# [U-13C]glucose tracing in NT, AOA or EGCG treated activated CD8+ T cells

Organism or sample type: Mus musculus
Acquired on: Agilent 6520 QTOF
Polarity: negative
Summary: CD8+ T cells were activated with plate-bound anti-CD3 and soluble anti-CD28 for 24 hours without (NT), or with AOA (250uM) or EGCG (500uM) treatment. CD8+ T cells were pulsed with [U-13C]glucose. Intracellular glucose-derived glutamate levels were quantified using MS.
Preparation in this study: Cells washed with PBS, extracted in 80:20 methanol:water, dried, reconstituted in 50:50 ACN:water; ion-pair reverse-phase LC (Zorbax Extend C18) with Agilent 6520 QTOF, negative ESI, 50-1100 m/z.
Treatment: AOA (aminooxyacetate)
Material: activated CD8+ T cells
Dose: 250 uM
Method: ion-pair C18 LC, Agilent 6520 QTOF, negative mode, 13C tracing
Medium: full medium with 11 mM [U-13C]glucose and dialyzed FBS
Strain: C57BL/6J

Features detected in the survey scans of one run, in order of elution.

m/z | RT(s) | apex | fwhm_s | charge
138.019 | 92 | 2.6e3 | 2 | -
280.996 | 92 | 1.9e3 | 4 | -
371.005 | 92 | 1.8e3 | 5 | -
363.004 | 92 | 1.8e3 | 6 | -
274.993 | 92 | 1.5e3 | 4 | -
180.986 | 92 | 1.5e3 | 3 | -
505.010 | 92 | 1.5e3 | 3 | -
264.995 | 92 | 2.7e3 | 10 | -
403.005 | 92 | 2.0e3 | 2 | -
299.001 | 92 | 1.9e3 | 9 | -
347.000 | 92 | 1.7e3 | 11 | -
348.997 | 92 | 1.5e3 | 2 | -
547.019 | 92 | 1.2e3 | 4 | -
317.003 | 92 | 1.8e3 | 2 | -
236.991 | 92 | 1.7e3 | 3 | -
162.996 | 92 | 1.3e3 | 6 | -
218.991 | 92 | 2.6e3 | 7 | -
199.804 | 92 | 2.3e3 | 4 | -
223.008 | 92 | 1.5e3 | 3 | -
399.006 | 93 | 1.7e3 | 4 | -
473.006 | 93 | 1.6e3 | 5 | -
242.999 | 93 | 1.3e3 | 3 | -
533.015 | 93 | 1.3e3 | 6 | -
256.992 | 93 | 1.7e3 | 5 | -
241.005 | 93 | 2.5e3 | 5 | -
465.011 | 93 | 1.6e3 | 2 | -
463.006 | 93 | 1.4e3 | 2 | -
346.870 | 94 | 3.3e3 | 1 | -
262.997 | 94 | 2.0e3 | 5 | -
505.005 | 94 | 1.6e3 | 1 | -
519.015 | 94 | 1.5e3 | 7 | -
149.019 | 94 | 1.4e3 | 1 | -
213.002 | 94 | 1.1e3 | 1 | -
134.865 | 94 | 3.6e3 | 1 | -
351.003 | 94 | 2.6e3 | 8 | -
348.869 | 94 | 2.2e3 | 1 | -
433.010 | 94 | 1.9e3 | 5 | 1
238.993 | 94 | 1.8e3 | 2 | -
447.008 | 94 | 1.7e3 | 4 | -
445.006 | 94 | 1.7e3 | 8 | -
285.000 | 94 | 1.7e3 | 8 | -
481.008 | 94 | 1.5e3 | 8 | -
461.009 | 94 | 1.4e3 | 12 | -
485.009 | 94 | 1.3e3 | 9 | -
549.014 | 94 | 1.3e3 | 15 | -
529.016 | 94 | 1.2e3 | 8 | -
136.862 | 94 | 1.2e3 | 1 | -
132.867 | 94 | 3.1e3 | 2 | -
360.999 | 94 | 2.7e3 | 11 | 1
405.008 | 94 | 2.4e3 | 10 | 1
383.010 | 94 | 2.2e3 | 7 | -
415.012 | 94 | 2.1e3 | 7 | -
413.005 | 94 | 1.9e3 | 12 | 1
517.016 | 94 | 1.3e3 | 3 | -
535.011 | 94 | 1.3e3 | 8 | -
547.016 | 94 | 1.3e3 | 7 | -
525.014 | 94 | 1.3e3 | 10 | -
278.990 | 94 | 2.2e3 | 10 | -
469.013 | 94 | 2.1e3 | 10 | -
365.009 | 94 | 1.9e3 | 11 | -
385.002 | 94 | 1.9e3 | 6 | 1
313.004 | 94 | 1.9e3 | 6 | -
230.999 | 94 | 1.7e3 | 5 | -
274.996 | 94 | 1.7e3 | 7 | -
117.018 | 94 | 1.6e3 | 2 | -
485.012 | 94 | 1.5e3 | 2 | -
242.996 | 94 | 1.5e3 | 5 | -
497.014 | 94 | 1.4e3 | 3 | -
517.009 | 94 | 1.4e3 | 8 | -
443.006 | 94 | 1.4e3 | 8 | -
521.011 | 94 | 1.3e3 | 7 | -
343.001 | 95 | 2.7e3 | 9 | -
401.011 | 95 | 2.3e3 | 4 | -
337.009 | 95 | 2.3e3 | 6 | -
393.004 | 95 | 2.2e3 | 13 | -
331.000 | 95 | 2.1e3 | 6 | -
287.007 | 95 | 1.9e3 | 1 | -
409.007 | 95 | 1.9e3 | 5 | -
385.007 | 95 | 1.8e3 | 4 | 1
345.000 | 95 | 1.8e3 | 10 | -
353.005 | 95 | 1.8e3 | 6 | -
427.008 | 95 | 1.6e3 | 9 | -
569.015 | 95 | 1.1e3 | 7 | -
305.010 | 95 | 2.2e3 | 10 | -
349.001 | 95 | 1.8e3 | 3 | -
457.005 | 95 | 1.6e3 | 4 | -
447.014 | 95 | 1.6e3 | 2 | 1
150.997 | 95 | 1.6e3 | 8 | -
515.020 | 95 | 1.4e3 | 5 | -
375.001 | 95 | 2.7e3 | 13 | -
250.999 | 95 | 2.5e3 | 3 | -
301.002 | 95 | 2.4e3 | 8 | -
407.005 | 95 | 2.3e3 | 8 | -
294.998 | 95 | 2.0e3 | 10 | -
399.009 | 95 | 1.9e3 | 6 | -
411.006 | 95 | 1.8e3 | 8 | 1
143.070 | 95 | 1.5e3 | 2 | -
249.146 | 95 | 1.5e3 | 1 | -
311.000 | 95 | 1.5e3 | 10 | -
292.999 | 95 | 1.4e3 | 8 | -
317.005 | 95 | 1.9e3 | 4 | -
180.989 | 95 | 1.8e3 | 5 | -
277.144 | 95 | 1.7e3 | 2 | -
499.016 | 95 | 1.4e3 | 3 | -
459.014 | 95 | 1.4e3 | 2 | -
449.008 | 95 | 1.9e3 | 7 | -
397.006 | 95 | 1.6e3 | 3 | -
507.009 | 95 | 1.4e3 | 11 | -
387.020 | 96 | 4.3e3 | 2 | 1
268.998 | 96 | 2.5e3 | 9 | -
335.001 | 96 | 2.0e3 | 8 | -
457.010 | 96 | 1.8e3 | 3 | -
441.004 | 96 | 1.7e3 | 10 | -
501.013 | 96 | 1.6e3 | 8 | -
477.016 | 96 | 1.3e3 | 2 | -
200.999 | 96 | 1.2e3 | 4 | -
381.001 | 96 | 2.0e3 | 7 | -
327.000 | 96 | 2.0e3 | 6 | -
280.999 | 96 | 2.0e3 | 5 | -
367.005 | 96 | 1.9e3 | 11 | -
285.004 | 96 | 1.8e3 | 5 | -
403.009 | 96 | 1.7e3 | 7 | -
234.995 | 96 | 1.5e3 | 4 | -
273.013 | 96 | 2.6e3 | 6 | -
325.004 | 96 | 2.1e3 | 2 | -
192.995 | 96 | 1.2e3 | 4 | -
363.008 | 96 | 1.7e3 | 1 | -
473.004 | 96 | 1.6e3 | 3 | -
471.007 | 96 | 1.6e3 | 6 | -
495.005 | 96 | 1.2e3 | 3 | -
337.011 | 97 | 2.2e3 | 2 | -
351.007 | 97 | 2.0e3 | 4 | -
213.000 | 97 | 1.9e3 | 4 | -
191.006 | 97 | 1.4e3 | 8 | -
421.155 | 97 | 2.8e3 | 2 | 1
431.184 | 97 | 3.0e3 | 2 | 1
271.134 | 97 | 2.8e3 | 2 | -
301.005 | 97 | 2.1e3 | 2 | -
271.011 | 97 | 1.2e3 | 5 | -
271.137 | 98 | 2.2e3 | 2 | -
263.000 | 98 | 1.8e3 | 4 | -
451.014 | 98 | 1.7e3 | 3 | -
252.998 | 98 | 1.5e3 | 8 | -
241.008 | 98 | 4.1e3 | 6 | -
223.017 | 98 | 2.4e3 | 3 | -
191.009 | 98 | 2.0e3 | 4 | -
255.015 | 98 | 1.7e3 | 3 | -
228.997 | 98 | 1.6e3 | 13 | -
234.999 | 98 | 1.5e3 | 2 | -
193.087 | 98 | 1.4e3 | 1 | -
115.039 | 98 | 3.2e3 | 1 | -
289.007 | 98 | 1.7e3 | 2 | -
150.999 | 98 | 1.5e3 | 3 | -
260.998 | 98 | 1.4e3 | 3 | -
194.993 | 98 | 3.5e3 | 4 | -
220.997 | 98 | 1.3e3 | 2 | -
481.005 | 98 | 1.2e3 | 3 | -
130.993 | 99 | 3.0e3 | 2 | -
293.175 | 99 | 2.9e3 | 1 | -
185.081 | 99 | 2.6e3 | 2 | -
256.995 | 99 | 2.0e3 | 3 | -
431.010 | 99 | 1.5e3 | 3 | -
162.999 | 99 | 3.6e3 | 2 | -
231.000 | 99 | 1.6e3 | 3 | -
238.998 | 99 | 1.3e3 | 2 | -
207.000 | 99 | 1.9e3 | 8 | -
198.996 | 100 | 1.6e3 | 2 | -
255.019 | 100 | 1.5e3 | 1 | -
264.998 | 100 | 2.5e3 | 7 | -
119.035 | 100 | 2.0e3 | 11 | -
254.030 | 100 | 2.0e3 | 1 | -
339.003 | 101 | 4.0e3 | 12 | -
319.002 | 101 | 3.9e3 | 11 | -
325.000 | 101 | 3.1e3 | 3 | -
351.003 | 101 | 3.1e3 | 3 | 1
389.004 | 101 | 2.7e3 | 12 | -
317.005 | 101 | 2.4e3 | 7 | -
395.000 | 101 | 2.4e3 | 12 | -
232.997 | 101 | 2.3e3 | 1 | -
469.013 | 101 | 2.2e3 | 4 | -
453.007 | 101 | 2.2e3 | 11 | -
449.016 | 101 | 2.1e3 | 1 | -
680.970 | 101 | 2.0e3 | 1 | -
379.007 | 101 | 2.0e3 | 1 | -
459.004 | 101 | 1.9e3 | 3 | -
399.012 | 101 | 1.9e3 | 2 | -
491.003 | 101 | 1.8e3 | 4 | -
239.001 | 101 | 1.7e3 | 8 | -
278.998 | 101 | 1.7e3 | 2 | -
503.010 | 101 | 1.6e3 | 2 | -
744.958 | 101 | 1.6e3 | 1 | -
457.005 | 101 | 1.5e3 | 3 | -
517.018 | 101 | 1.5e3 | 7 | -
485.007 | 101 | 1.4e3 | 5 | -
547.019 | 101 | 1.4e3 | 2 | -
154.996 | 101 | 1.4e3 | 3 | -
541.011 | 101 | 1.4e3 | 4 | -
569.011 | 101 | 1.3e3 | 8 | -
515.012 | 101 | 1.3e3 | 4 | -
535.017 | 101 | 1.3e3 | 6 | -
235.001 | 101 | 1.2e3 | 1 | -
509.009 | 101 | 1.1e3 | 4 | -
355.011 | 101 | 4.5e3 | 2 | -
268.999 | 101 | 4.3e3 | 1 | -
192.992 | 101 | 4.3e3 | 2 | -
321.005 | 101 | 4.2e3 | 2 | -
274.996 | 101 | 4.2e3 | 1 | -
256.998 | 101 | 4.2e3 | 2 | -
405.012 | 101 | 4.1e3 | 2 | -
423.006 | 101 | 4.1e3 | 2 | -
289.005 | 101 | 3.8e3 | 2 | -
408.999 | 101 | 3.3e3 | 2 | -
441.001 | 101 | 3.3e3 | 4 | 1
371.003 | 101 | 3.2e3 | 2 | 1
369.007 | 101 | 3.2e3 | 2 | -
383.012 | 101 | 3.0e3 | 2 | -
419.011 | 101 | 3.0e3 | 13 | -
333.009 | 101 | 2.9e3 | 2 | 1
236.998 | 101 | 2.9e3 | 2 | -
403.008 | 101 | 2.9e3 | 2 | -
694.964 | 101 | 2.9e3 | 1 | -
303.003 | 101 | 2.9e3 | 11 | -
435.008 | 101 | 2.8e3 | 6 | -
251.004 | 101 | 2.8e3 | 4 | -
207.004 | 101 | 2.8e3 | 1 | -
280.995 | 101 | 2.7e3 | 1 | -
473.007 | 101 | 2.6e3 | 1 | -
200.999 | 101 | 2.6e3 | 1 | -
431.002 | 101 | 2.6e3 | 2 | -
433.006 | 101 | 2.6e3 | 4 | -
271.005 | 101 | 2.6e3 | 2 | -
451.011 | 101 | 2.5e3 | 7 | -
212.997 | 101 | 2.5e3 | 3 | -
174.999 | 101 | 2.4e3 | 3 | -
315.009 | 101 | 2.4e3 | 3 | -
367.009 | 101 | 2.4e3 | 1 | -
417.009 | 101 | 2.3e3 | 14 | -
395.005 | 101 | 2.2e3 | 5 | -
407.003 | 101 | 1.9e3 | 3 | -
445.002 | 101 | 1.9e3 | 1 | -
365.010 | 101 | 1.9e3 | 2 | -
210.999 | 101 | 1.9e3 | 2 | -
501.017 | 101 | 1.6e3 | 5 | -
495.010 | 101 | 1.6e3 | 2 | -
511.019 | 101 | 1.5e3 | 2 | -
523.010 | 101 | 1.4e3 | 13 | -
529.018 | 101 | 1.3e3 | 5 | -
479.015 | 101 | 1.3e3 | 5 | -
443.014 | 101 | 1.3e3 | 2 | -
100.933 | 101 | 1.3e3 | 10 | -
171.065 | 101 | 1.3e3 | 1 | -
595.013 | 101 | 1.2e3 | 2 | -
146.989 | 101 | 1.2e3 | 2 | -
545.020 | 101 | 1.2e3 | 3 | -
601.009 | 101 | 1.2e3 | 1 | -
533.016 | 101 | 1.2e3 | 6 | -
387.016 | 101 | 3.1e3 | 2 | -
287.002 | 101 | 3.1e3 | 7 | -
212.999 | 101 | 3.0e3 | 2 | -
344.999 | 101 | 2.5e3 | 8 | -
283.004 | 101 | 1.8e3 | 13 | -
253.003 | 101 | 1.7e3 | 3 | -
168.995 | 101 | 1.5e3 | 4 | -
461.015 | 101 | 1.5e3 | 4 | -
103.021 | 101 | 1.5e3 | 1 | -
151.024 | 101 | 1.4e3 | 1 | -
517.012 | 101 | 1.2e3 | 2 | -
218.992 | 101 | 3.3e3 | 2 | -
188.999 | 101 | 1.7e3 | 2 | -
445.011 | 102 | 1.2e3 | 4 | -
241.008 | 102 | 4.5e3 | 3 | -
181.991 | 102 | 1.5e3 | 1 | -
299.006 | 102 | 1.2e3 | 1 | -
191.011 | 102 | 3.1e3 | 1 | -
271.011 | 102 | 1.2e3 | 5 | -
159.008 | 102 | 4.1e3 | 2 | -
133.006 | 102 | 2.8e3 | 1 | -
218.989 | 102 | 2.7e3 | 2 | -
216.991 | 102 | 2.0e3 | 3 | -
90.019 | 102 | 1.9e3 | 3 | -
157.049 | 103 | 3.6e3 | 3 | -
142.993 | 103 | 2.0e3 | 4 | -
268.999 | 103 | 1.8e3 | 1 | -
313.003 | 103 | 1.3e3 | 3 | -
199.804 | 104 | 2.9e3 | 6 | -
481.009 | 104 | 1.1e3 | 4 | -
162.838 | 104 | 3.0e3 | 6 | -
387.012 | 104 | 1.3e3 | 2 | -
160.841 | 104 | 3.4e3 | 5 | -
278.993 | 104 | 1.4e3 | 2 | -
179.034 | 104 | 2.2e3 | 2 | -
223.009 | 105 | 1.6e3 | 3 | -
283.009 | 105 | 1.3e3 | 3 | -
207.004 | 105 | 1.2e3 | 2 | -
367.003 | 105 | 1.7e3 | 3 | -
253.002 | 105 | 1.5e3 | 3 | -
321.220 | 105 | 2.2e3 | 3 | 1
299.001 | 105 | 1.8e3 | 3 | -
159.101 | 105 | 1.4e3 | 2 | -
580.983 | 105 | 1.4e3 | 1 | -
379.002 | 105 | 1.3e3 | 4 | -
503.006 | 105 | 1.1e3 | 3 | -
323.006 | 106 | 2.6e3 | 5 | 1
114.991 | 106 | 2.1e3 | 18 | -
363.006 | 106 | 1.5e3 | 4 | -
399.006 | 106 | 1.4e3 | 1 | -
153.066 | 106 | 2.7e3 | 2 | -
312.998 | 106 | 1.7e3 | 3 | -
286.999 | 106 | 1.7e3 | 2 | -
263.001 | 106 | 1.4e3 | 3 | -
305.006 | 106 | 1.6e3 | 1 | -
236.993 | 106 | 1.6e3 | 2 | -
389.002 | 107 | 1.6e3 | 3 | -
385.006 | 107 | 1.6e3 | 4 | -
335.004 | 107 | 1.6e3 | 6 | -
480.997 | 107 | 1.5e3 | 1 | -
411.006 | 107 | 1.5e3 | 3 | -
355.007 | 107 | 2.2e3 | 3 | -
310.998 | 107 | 1.4e3 | 3 | -
186.002 | 107 | 1.5e3 | 2 | -
121.029 | 107 | 1.7e3 | 1 | -
280.992 | 107 | 1.7e3 | 2 | -
378.999 | 107 | 1.5e3 | 1 | -
207.009 | 107 | 1.5e3 | 1 | -
186.991 | 108 | 1.5e3 | 2 | -
129.020 | 108 | 4.5e3 | 1 | -
106.004 | 108 | 2.2e3 | 1 | -
180.985 | 108 | 1.6e3 | 2 | -
194.046 | 108 | 4.2e3 | 1 | -
469.008 | 109 | 4.3e3 | 2 | -
383.007 | 109 | 3.9e3 | 3 | -
519.016 | 109 | 3.4e3 | 2 | -
447.008 | 109 | 4.6e3 | 1 | -
473.014 | 109 | 4.5e3 | 2 | -
455.009 | 109 | 4.5e3 | 2 | -
389.006 | 109 | 4.5e3 | 2 | -
489.011 | 109 | 4.4e3 | 1 | -
487.011 | 109 | 4.4e3 | 2 | -
533.014 | 109 | 4.3e3 | 1 | -
501.011 | 109 | 4.3e3 | 1 | -
537.015 | 109 | 4.3e3 | 2 | -
393.007 | 109 | 4.3e3 | 1 | -
457.010 | 109 | 4.3e3 | 2 | -
439.006 | 109 | 4.2e3 | 2 | -
507.015 | 109 | 4.2e3 | 2 | -
453.007 | 109 | 4.1e3 | 2 | -
403.001 | 109 | 4.1e3 | 2 | -
343.003 | 109 | 4.0e3 | 3 | -
515.010 | 109 | 3.9e3 | 2 | -
471.009 | 109 | 3.9e3 | 2 | -
503.012 | 109 | 3.8e3 | 1 | -
611.010 | 109 | 3.7e3 | 2 | -
176.038 | 109 | 3.4e3 | 1 | -
639.016 | 109 | 3.2e3 | 2 | -
217.008 | 109 | 3.1e3 | 2 | -
669.022 | 109 | 3.1e3 | 2 | -
159.063 | 109 | 2.9e3 | 1 | -
175.001 | 109 | 2.9e3 | 1 | -
633.019 | 109 | 2.7e3 | 2 | -
665.018 | 109 | 2.3e3 | 2 | -
703.025 | 109 | 2.3e3 | 2 | -
733.022 | 109 | 1.8e3 | 1 | -
529.011 | 109 | 4.6e3 | 2 | -
505.015 | 109 | 4.4e3 | 1 | -
517.007 | 109 | 4.4e3 | 2 | -
605.021 | 109 | 4.4e3 | 1 | -
561.011 | 109 | 4.4e3 | 1 | -
659.025 | 109 | 4.3e3 | 1 | -
391.009 | 109 | 4.3e3 | 1 | -
641.023 | 109 | 4.2e3 | 1 | -
677.021 | 109 | 4.2e3 | 2 | 1
535.012 | 109 | 4.2e3 | 1 | -
421.008 | 109 | 4.2e3 | 2 | -
607.018 | 109 | 4.2e3 | 1 | -
569.019 | 109 | 4.2e3 | 2 | -
485.004 | 109 | 4.1e3 | 2 | -
539.015 | 109 | 4.1e3 | 2 | -
575.017 | 109 | 4.1e3 | 1 | -
599.013 | 109 | 4.1e3 | 1 | -
553.014 | 109 | 4.1e3 | 1 | -
521.015 | 109 | 4.0e3 | 2 | -
589.020 | 109 | 4.0e3 | 1 | -
579.014 | 109 | 4.0e3 | 2 | -
617.016 | 109 | 3.9e3 | 1 | -
551.013 | 109 | 3.9e3 | 1 | -
571.018 | 109 | 3.8e3 | 2 | -
603.019 | 109 | 3.8e3 | 1 | -
587.022 | 109 | 3.8e3 | 2 | -
673.022 | 109 | 3.8e3 | 1 | -
567.011 | 109 | 3.7e3 | 2 | -
637.024 | 109 | 3.7e3 | 1 | -
639.022 | 109 | 3.7e3 | 1 | -
621.023 | 109 | 3.7e3 | 2 | -
643.014 | 109 | 3.6e3 | 1 | -
601.019 | 109 | 3.6e3 | 2 | -
709.024 | 109 | 3.5e3 | 1 | -
655.022 | 109 | 3.5e3 | 1 | -
619.021 | 109 | 3.5e3 | 1 | -
625.016 | 109 | 3.5e3 | 1 | -
671.020 | 109 | 3.4e3 | 2 | -
